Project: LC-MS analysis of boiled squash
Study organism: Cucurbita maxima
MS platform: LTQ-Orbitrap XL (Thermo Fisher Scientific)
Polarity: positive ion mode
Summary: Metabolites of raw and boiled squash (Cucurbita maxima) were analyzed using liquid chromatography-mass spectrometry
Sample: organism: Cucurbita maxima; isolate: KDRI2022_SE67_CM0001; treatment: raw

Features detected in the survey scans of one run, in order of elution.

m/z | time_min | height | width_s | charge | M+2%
145.050 | 11.05 | 5.7e5 | 29 | - | -
239.112 | 11.05 | 3.2e5 | 16 | - | -
256.139 | 11.08 | 3.6e5 | 16 | 1 | -
206.066 | 11.08 | 1.7e5 | 16 | 1 | -
362.085 | 11.08 | 1.4e5 | 16 | 1 | -
324.129 | 11.08 | 9.9e4 | 16 | 1 | -
176.055 | 11.11 | 2.3e5 | 15 | 1 | -
346.111 | 11.11 | 1.5e5 | 16 | - | -
235.176 | 11.11 | 1.1e5 | 31 | - | -
235.185 | 11.11 | 1.1e5 | 28 | 1 | -
368.155 | 11.13 | 9.1e4 | 13 | 1 | -
1139.652 | 11.13 | 6.9e4 | 121 | - | -
130.043 | 11.16 | 8.7e4 | 11 | - | -
244.058 | 11.19 | 1.1e5 | 15 | - | -
170.081 | 11.19 | 7.6e4 | 16 | - | -
228.084 | 11.21 | 1.2e5 | 13 | 1 | -
188.092 | 11.24 | 4.1e5 | 15 | 1 | -
206.102 | 11.24 | 3.0e5 | 15 | - | -
813.219 | 11.24 | 1.1e5 | 13 | 1 | -
233.113 | 11.24 | 8.0e4 | 13 | - | -
171.149 | 11.27 | 5.5e5 | 18 | - | -
189.087 | 11.27 | 1.1e5 | 18 | - | -
130.055 | 11.29 | 7.7e4 | 13 | - | -
127.039 | 11.32 | 5.0e5 | 13 | - | -
130.054 | 11.32 | 1.4e5 | 16 | - | -
235.186 | 11.40 | 9.4e4 | 29 | - | -
1146.754 | 11.46 | 1.1e5 | 67 | 1 | 25
206.012 | 11.46 | 9.0e4 | 11 | - | -
423.118 | 11.46 | 8.8e4 | 11 | - | -
261.097 | 11.46 | 7.5e4 | 13 | 1 | -
127.039 | 11.48 | 4.9e5 | 8 | - | -
279.107 | 11.48 | 2.2e5 | 13 | 1 | -
319.100 | 11.48 | 1.5e5 | 12 | 1 | -
335.074 | 11.48 | 1.5e5 | 10 | 1 | -
144.541 | 11.48 | 8.0e4 | 12 | - | -
441.155 | 11.48 | 7.5e4 | 8 | - | -
1119.726 | 11.48 | 7.5e4 | 103 | 1 | -
152.528 | 11.48 | 6.5e4 | 12 | - | -
209.102 | 11.51 | 5.7e5 | 12 | 1 | -
163.060 | 11.51 | 4.1e5 | 12 | 1 | 6
231.084 | 11.51 | 2.4e5 | 12 | 1 | -
228.075 | 11.51 | 1.0e5 | 10 | - | -
176.092 | 11.51 | 9.0e4 | 8 | - | -
247.058 | 11.51 | 9.0e4 | 10 | - | -
344.091 | 11.54 | 3.4e5 | 13 | 1 | 4
305.142 | 11.54 | 2.7e5 | 23 | 1 | -
307.091 | 11.57 | 1.2e5 | 12 | 2 | -
411.130 | 11.57 | 7.6e4 | 7 | - | -
455.138 | 11.60 | 2.3e5 | 10 | 2 | -
160.108 | 11.60 | 7.9e4 | 10 | - | -
307.071 | 11.60 | 7.0e4 | 8 | 2 | -
288.090 | 11.62 | 1.3e5 | 10 | - | -
235.186 | 11.65 | 8.7e4 | 13 | - | -
754.298 | 11.68 | 1.9e5 | 7 | - | -
102.091 | 11.70 | 1.6e5 | 36 | - | -
320.091 | 11.70 | 9.6e4 | 7 | 1 | -
540.946 | 11.73 | 3.6e5 | 49 | 3 | -
157.013 | 11.73 | 1.2e5 | 10 | - | -
551.351 | 11.73 | 1.1e5 | 120 | - | -
175.024 | 11.73 | 9.2e4 | 10 | - | -
132.102 | 11.76 | 2.1e5 | 7 | - | -
300.119 | 11.76 | 7.5e4 | 9 | - | -
118.086 | 11.79 | 2.0e5 | 20 | 1 | -
235.175 | 11.79 | 9.9e4 | 29 | - | -
235.184 | 11.79 | 9.9e4 | 35 | 1 | -
264.071 | 11.82 | 8.5e4 | 13 | - | -
449.224 | 11.82 | 8.2e4 | 7 | - | -
284.099 | 11.82 | 8.2e4 | 8 | - | -
141.959 | 11.82 | 6.6e4 | 57 | - | -
388.109 | 11.85 | 3.6e5 | 7 | 2 | -
238.071 | 11.90 | 1.4e5 | 8 | - | -
188.092 | 11.90 | 1.0e5 | 12 | - | -
206.102 | 11.90 | 7.7e4 | 8 | - | -
133.105 | 11.93 | 5.9e5 | 5 | - | -
139.050 | 11.96 | 7.5e4 | 8 | - | -
193.068 | 11.96 | 7.0e4 | 6 | - | -
236.076 | 11.96 | 6.9e4 | 8 | - | -
208.064 | 11.98 | 4.4e5 | 8 | 1 | -
354.176 | 11.98 | 1.7e5 | 8 | 1 | -
339.158 | 11.98 | 1.4e5 | 8 | - | -
166.072 | 11.98 | 1.2e5 | 8 | - | -
157.086 | 11.98 | 1.1e5 | 12 | - | -
175.096 | 11.98 | 9.4e4 | 9 | - | -
756.277 | 11.98 | 7.7e4 | 6 | - | -
468.146 | 12.01 | 1.6e5 | 6 | - | -
468.244 | 12.01 | 1.3e5 | 6 | - | -
739.250 | 12.01 | 1.1e5 | 8 | - | -
870.345 | 12.01 | 8.2e4 | 6 | - | -
502.249 | 12.01 | 7.1e4 | 8 | - | -
428.212 | 12.01 | 7.0e4 | 9 | - | -
132.099 | 12.03 | 6.0e5 | 9 | - | -
916.351 | 12.03 | 1.1e5 | 8 | - | -
912.413 | 12.03 | 8.3e4 | 9 | 1 | -
221.092 | 12.06 | 5.2e5 | 9 | 1 | -
280.139 | 12.06 | 2.4e5 | 8 | 1 | -
158.045 | 12.06 | 2.3e5 | 9 | - | -
307.150 | 12.06 | 1.7e5 | 9 | 1 | -
205.064 | 12.06 | 1.3e5 | 8 | - | -
411.233 | 12.06 | 1.2e5 | 6 | - | -
384.223 | 12.06 | 1.2e5 | 8 | - | -
